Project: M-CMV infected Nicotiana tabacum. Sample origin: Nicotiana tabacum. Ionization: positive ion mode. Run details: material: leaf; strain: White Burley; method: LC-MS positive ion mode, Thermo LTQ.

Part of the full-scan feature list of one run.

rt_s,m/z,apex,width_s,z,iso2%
33,907.6,1.4e4,3,-,-
33,500.3,1.3e4,3,-,-
34,304.0,4.6e4,3,-,-
34,260.9,3.9e4,4,-,-
34,514.1,3.7e4,5,-,-
34,529.0,3.7e4,4,-,-
34,400.1,3.7e4,3,-,-
34,530.1,3.2e4,4,-,-
34,473.9,2.8e4,5,-,-
34,467.8,2.7e4,2,-,-
34,252.3,2.7e4,2,-,-
34,431.2,2.5e4,4,-,-
34,556.9,2.3e4,5,-,-
34,560.4,2.1e4,4,-,-
34,706.5,2.1e4,2,-,-
34,526.0,2.0e4,3,-,-
34,497.8,2.0e4,4,-,-
34,692.9,2.0e4,5,-,-
34,288.8,1.9e4,5,-,-
34,563.0,1.9e4,5,-,-
34,858.4,1.8e4,3,-,-
34,320.6,1.7e4,4,-,-
34,567.3,1.7e4,3,-,-
34,542.2,1.6e4,6,-,-
34,767.3,1.6e4,4,-,-
34,635.4,1.6e4,3,-,-
34,665.6,1.5e4,3,-,-
34,392.2,1.5e4,5,-,-
34,606.4,1.5e4,5,-,-
34,779.8,1.4e4,4,-,-
34,594.8,1.4e4,2,-,-
34,366.0,1.4e4,3,-,-
34,499.0,1.4e4,6,-,-
34,789.1,1.3e4,4,-,-
34,194.2,6.7e4,4,-,-
34,348.3,6.0e4,3,1,-
34,415.9,4.8e4,3,-,-
34,278.5,4.2e4,5,-,-
34,516.1,4.1e4,4,-,-
34,444.1,3.9e4,3,-,-
34,630.1,3.1e4,4,-,-
34,643.9,3.0e4,3,-,-
34,445.3,2.8e4,5,-,-
34,566.3,2.6e4,4,-,-
34,161.0,2.5e4,5,-,-
34,347.3,2.5e4,4,-,-
34,429.1,2.5e4,5,-,-
34,634.0,2.4e4,5,-,-
34,192.1,2.4e4,4,-,-
34,601.0,2.3e4,5,-,-
34,459.0,2.2e4,5,-,-
34,428.2,2.2e4,3,-,-
34,393.7,2.2e4,2,-,-
34,761.0,2.2e4,3,-,-
34,470.2,2.0e4,5,-,-
34,804.0,2.0e4,4,-,-
34,483.0,2.0e4,2,-,-
34,568.5,1.9e4,3,-,-
34,418.8,1.9e4,5,-,-
34,485.7,1.8e4,4,-,-
34,597.3,1.7e4,5,-,-
34,586.0,1.7e4,5,-,-
34,723.0,1.6e4,5,-,-
34,409.8,1.6e4,4,-,-
34,748.1,1.6e4,2,-,-
34,765.2,1.6e4,4,-,-
34,717.0,1.6e4,6,-,-
34,689.7,1.6e4,4,-,-
34,461.6,1.5e4,4,-,-
34,974.3,1.5e4,2,-,-
34,880.6,1.5e4,5,-,-
34,845.2,1.4e4,2,-,-
34,822.7,1.4e4,5,-,-
34,453.0,1.4e4,7,-,-
34,307.8,1.3e4,3,-,-
34,272.6,1.3e4,4,-,-
34,465.1,1.3e4,3,-,-
35,552.0,3.0e4,4,-,-
35,403.7,2.9e4,3,-,-
35,488.1,2.4e4,3,-,-
35,319.1,1.9e4,6,-,-
35,776.9,1.9e4,2,-,-
35,827.2,1.8e4,2,-,-
35,556.0,1.8e4,4,-,-
35,682.0,1.6e4,5,-,-
35,637.8,2.2e4,4,-,-
35,300.8,2.0e4,4,-,-
35,284.7,5.6e4,3,1,-
35,186.9,3.4e4,3,-,-
35,650.7,1.8e4,4,-,-
36,172.9,3.7e4,4,-,-
36,437.1,2.5e4,5,-,-
36,171.9,2.1e4,3,-,-
36,252.9,2.0e4,6,-,-
36,353.1,1.8e4,4,-,-
36,518.8,6.8e4,3,1,-
36,520.9,5.4e4,2,-,-
36,239.0,4.2e4,3,-,-
36,317.2,4.0e4,4,-,-
36,435.0,3.9e4,2,1,-
36,688.8,3.1e4,5,-,-
36,298.8,2.6e4,4,-,-
36,774.4,2.4e4,1,-,-
36,732.9,1.8e4,6,-,-
36,606.9,1.8e4,3,-,-
36,734.8,1.6e4,4,-,-
36,854.8,1.5e4,6,-,-
36,637.0,1.5e4,2,-,-
36,719.8,1.4e4,2,-,-
36,905.8,1.3e4,3,-,-
36,732.1,1.3e4,2,-,-
36,564.9,1.3e4,2,-,-
37,323.0,7.0e4,2,1,-
37,490.8,6.7e4,2,1,-
37,406.8,6.1e4,3,1,-
37,656.7,5.2e4,3,-,-
37,602.8,4.3e4,2,1,-
37,688.5,4.0e4,4,-,-
37,574.8,3.9e4,2,-,-
37,686.6,3.6e4,2,-,-
37,337.0,3.2e4,3,-,-
37,770.7,3.0e4,2,-,-
37,604.7,2.8e4,4,1,-
37,854.4,2.1e4,4,-,-
37,954.5,2.0e4,4,1,-
37,642.7,1.9e4,8,-,-
37,472.8,1.5e4,4,-,-
37,740.6,6.2e4,2,1,-
37,826.3,4.1e4,1,-,-
37,658.7,4.0e4,2,-,-
37,420.9,3.9e4,2,-,-
37,742.6,3.7e4,2,-,-
37,772.5,2.5e4,3,-,-
37,506.9,2.2e4,2,-,-
37,558.7,1.5e4,3,-,-
37,910.5,1.4e4,4,-,-
37,546.6,7.3e4,2,-,-
37,880.2,5.2e4,2,-,-
37,756.6,3.1e4,3,-,-
37,588.8,2.4e4,3,-,-
37,746.7,2.3e4,3,-,-
37,966.5,2.3e4,2,-,-
37,909.8,2.2e4,5,-,-
37,662.9,1.9e4,8,-,-
37,780.4,1.8e4,9,-,-
37,86.9,1.8e4,5,-,-
37,924.7,1.7e4,1,1,-
37,828.7,1.4e4,4,-,-
37,343.1,1.4e4,8,-,-
38,632.6,6.7e4,3,-,-
38,800.4,6.6e4,2,-,-
38,358.9,6.0e4,2,-,-
38,213.0,5.8e4,2,-,-
38,526.8,5.7e4,2,1,-
38,718.7,5.4e4,2,-,-
38,802.5,4.6e4,2,-,-
38,442.8,4.5e4,2,-,-
38,634.7,4.1e4,2,-,-
38,714.6,3.4e4,2,-,-
38,837.6,3.0e4,2,-,-
38,466.9,2.9e4,2,-,-
38,884.5,2.7e4,2,-,-
38,383.0,2.6e4,3,-,-
38,626.0,2.1e4,3,-,-
38,444.8,2.1e4,3,-,-
38,804.7,1.9e4,4,-,-
38,668.3,1.6e4,2,-,-
38,579.7,1.4e4,1,-,-
38,972.5,1.4e4,4,-,-
38,931.6,1.3e4,3,-,-
38,970.1,1.3e4,4,-,-
38,835.9,1.3e4,3,-,-
38,342.6,6.5e4,2,-,-
38,191.0,6.2e4,3,-,-
38,274.9,5.7e4,2,-,-
38,878.4,5.1e4,2,-,-
38,694.5,4.1e4,2,-,-
38,258.9,4.1e4,2,-,-
38,618.5,3.8e4,2,1,-
38,716.0,3.5e4,2,-,-
38,612.7,3.4e4,3,-,-
38,669.6,3.2e4,2,-,-
38,964.4,3.2e4,2,-,-
38,585.7,2.9e4,2,-,-
38,963.5,2.7e4,2,-,-
38,594.8,2.5e4,2,-,-
38,670.7,2.5e4,7,-,-
38,360.9,2.5e4,3,-,-
38,962.5,2.4e4,2,-,-
38,862.2,2.2e4,3,-,-
38,968.5,2.2e4,2,1,-
38,624.7,2.2e4,2,-,-
38,970.7,2.0e4,3,1,-
38,883.7,2.0e4,2,-,-
38,922.5,1.9e4,7,-,-
38,790.6,1.8e4,3,-,-
38,840.7,1.8e4,2,1,-
38,881.7,1.8e4,3,-,-
38,780.7,1.7e4,3,-,-
38,673.5,1.7e4,3,-,-
38,994.5,1.7e4,3,-,-
38,578.7,1.7e4,2,-,-
38,580.7,1.7e4,1,-,-
38,806.7,1.6e4,4,-,-
38,960.1,1.6e4,4,-,-
38,426.9,1.6e4,2,-,-
38,888.6,1.5e4,5,1,-
38,958.3,1.5e4,2,-,-
38,920.6,1.5e4,4,-,-
38,792.0,1.4e4,2,-,-
38,610.1,1.4e4,4,-,-
39,199.0,7.4e4,2,-,-
39,786.5,5.8e4,2,-,-
39,524.7,5.7e4,2,-,-
39,522.9,5.7e4,2,-,-
39,702.5,5.2e4,1,-,-
39,516.7,5.0e4,2,-,-
39,700.6,4.9e4,1,1,-
39,620.7,4.8e4,2,1,-
39,189.2,4.3e4,3,-,-
39,536.7,3.9e4,2,-,-
39,690.6,3.6e4,3,-,-
39,858.6,3.2e4,2,-,-
39,706.7,3.2e4,2,1,-
39,788.5,3.1e4,2,-,-
39,622.9,3.0e4,7,-,-
39,617.7,2.9e4,2,-,-
39,534.0,2.9e4,3,-,-
39,659.7,2.9e4,2,-,-
39,704.6,2.9e4,2,-,-
39,942.5,2.8e4,1,-,-
39,900.2,2.8e4,3,-,-
39,944.7,2.7e4,2,-,-
39,768.6,2.6e4,3,-,-
39,862.5,2.6e4,3,-,-
39,872.5,2.6e4,3,-,-
39,583.9,2.6e4,2,-,-
39,838.6,2.6e4,3,-,-
39,590.7,2.6e4,3,-,-
39,575.9,2.5e4,2,-,-
39,982.2,2.4e4,3,-,-
39,699.7,2.4e4,1,-,-
39,614.6,2.4e4,4,-,-
39,828.4,2.3e4,4,1,-
39,678.7,2.3e4,2,-,-
39,979.4,2.1e4,3,-,-
39,576.9,2.1e4,3,-,-
39,744.1,2.1e4,1,-,-
39,832.5,2.0e4,2,-,-
39,752.6,2.0e4,3,-,-
39,500.8,2.0e4,2,-,-
39,512.7,2.0e4,4,-,-
39,992.3,1.9e4,2,-,-
39,781.7,1.9e4,2,-,-
39,902.5,1.9e4,2,-,-
39,567.3,1.9e4,3,-,-
39,540.8,1.9e4,2,-,-
39,598.7,1.9e4,2,-,-
39,749.7,1.8e4,2,-,-
39,668.9,1.8e4,3,-,-
39,296.2,1.8e4,2,-,-
39,940.6,1.8e4,3,-,-
39,782.7,1.7e4,2,-,-
39,876.5,1.7e4,2,-,-
39,591.8,1.7e4,2,-,-
39,842.6,1.7e4,4,-,-
39,973.7,1.6e4,2,-,-
39,997.0,1.6e4,3,-,-
39,729.9,1.6e4,2,-,-
39,972.2,1.5e4,2,-,-
39,775.7,1.5e4,2,-,-
39,570.1,1.5e4,2,-,-
39,750.8,1.5e4,2,-,-
39,385.1,1.5e4,2,-,-
39,728.0,1.5e4,3,-,-
39,812.1,1.4e4,3,-,-
39,656.0,1.4e4,4,-,-
39,904.6,1.4e4,6,-,-
39,662.6,1.4e4,2,-,-
39,344.9,1.3e4,2,-,-
39,851.7,1.3e4,5,-,-
39,728.7,1.3e4,6,-,-
39,100.0,5.6e4,2,-,-
39,223.1,4.8e4,2,-,-
39,325.3,4.2e4,1,-,-
39,211.0,3.4e4,3,-,-
39,144.1,3.1e4,2,-,-
39,182.0,3.0e4,2,-,-
39,592.7,2.9e4,2,-,-
39,354.9,2.8e4,1,-,-
39,762.6,2.6e4,2,-,-
39,565.5,2.6e4,1,-,-
39,693.8,2.4e4,2,-,-
39,530.8,2.3e4,2,-,-
39,432.9,2.2e4,2,-,-
39,897.3,2.2e4,2,-,-
39,593.5,2.0e4,4,-,-
39,962.0,1.9e4,4,-,-
39,569.1,1.9e4,2,-,-
39,725.9,1.9e4,4,-,-
39,978.5,1.9e4,3,-,-
39,222.1,1.9e4,2,-,-
39,489.9,1.8e4,2,-,-
39,834.6,1.7e4,2,-,-
39,976.6,1.7e4,4,-,-
39,647.9,1.7e4,1,-,-
39,761.7,1.6e4,3,-,-
39,926.7,1.6e4,3,-,-
39,649.1,1.6e4,7,-,-
39,470.9,1.5e4,2,-,-
39,934.5,1.4e4,2,-,-
39,455.1,1.4e4,2,-,-
39,975.1,1.3e4,5,-,-
39,172.1,7.1e4,2,-,-
39,173.1,6.2e4,1,-,-
39,265.1,5.6e4,1,-,-
39,266.0,2.5e4,1,-,-
39,194.1,2.4e4,2,-,-
39,267.0,2.1e4,3,-,-
39,302.3,1.8e4,3,-,-
39,751.6,1.7e4,2,-,-
40,319.8,3.8e4,2,-,-
40,277.1,5.1e4,2,-,-
40,333.3,1.7e4,3,-,-
40,201.2,5.1e4,4,-,-
40,307.1,4.9e4,2,-,-
40,338.3,3.2e4,2,-,-
40,306.3,2.6e4,2,-,-
41,350.1,6.3e4,3,-,-
41,334.1,3.5e4,2,-,-
41,294.9,3.0e4,2,-,-
41,367.2,2.5e4,3,-,-
41,324.0,2.2e4,3,-,-
41,284.0,6.1e4,2,-,-
41,84.0,5.4e4,2,-,-
41,349.4,4.4e4,3,-,-
41,327.9,4.1e4,2,1,-
41,220.0,3.9e4,3,-,-
41,368.0,3.8e4,2,-,-
41,376.2,2.0e4,5,-,-
41,289.0,1.6e4,2,-,-
41,283.4,1.5e4,3,-,-
41,86.1,1.4e4,2,-,-
42,181.1,6.8e4,10,-,-
42,332.1,5.8e4,3,-,-
42,176.1,4.8e4,3,-,-
42,152.1,3.6e4,4,-,-
42,248.2,2.7e4,3,-,-
42,141.1,2.1e4,4,-,-
42,140.1,1.7e4,5,-,-
42,241.1,1.4e4,3,-,-
42,246.2,4.4e4,2,-,-
42,203.1,3.9e4,6,-,-
42,360.2,3.4e4,7,1,27
42,391.3,3.4e4,3,1,-
42,214.1,1.6e4,3,-,-
42,221.1,1.6e4,4,-,-
42,252.2,1.4e4,3,-,-
42,351.2,1.4e4,3,1,-
43,166.1,4.9e4,2,-,-
43,153.2,3.6e4,4,-,-
43,261.1,2.8e4,3,-,-
43,159.1,2.6e4,3,-,-
43,249.2,2.1e4,6,-,-
43,96.9,2.1e4,4,-,-
43,183.1,2.0e4,5,-,-
43,101.0,3.1e4,29,-,-
43,292.1,1.9e4,3,-,-
43,235.1,1.5e4,3,-,-
43,129.1,5.0e4,2,-,-
43,146.1,4.3e4,2,-,-
43,256.1,2.2e4,5,-,-
43,298.0,1.7e4,2,-,-
43,293.3,1.6e4,2,-,-
43,254.2,1.4e4,4,-,-
44,373.4,7.3e4,2,-,-
44,132.1,6.9e4,2,-,-
44,161.1,4.6e4,2,-,-
44,127.1,4.4e4,4,-,-
44,167.1,3.7e4,24,-,-
44,125.0,3.1e4,4,-,-
44,247.2,2.9e4,3,-,-
44,191.1,6.5e4,2,1,-
44,110.0,4.9e4,3,-,-
44,111.0,4.3e4,3,-,-
45,416.4,4.7e4,3,-,-
45,246.3,3.4e4,2,-,-
45,165.1,1.9e4,8,-,-
45,222.1,3.2e4,4,-,-
45,514.9,2.3e4,4,-,-
45,532.2,2.2e4,2,1,-
45,790.0,1.7e4,2,1,-
45,340.0,1.5e4,2,-,-
45,455.2,1.3e4,4,-,-
45,370.2,6.0e4,2,1,-
45,308.0,3.7e4,3,-,-
45,234.1,2.9e4,2,-,-
45,269.1,2.4e4,4,-,-
45,849.3,1.5e4,3,-,-
46,687.4,4.6e4,3,-,-
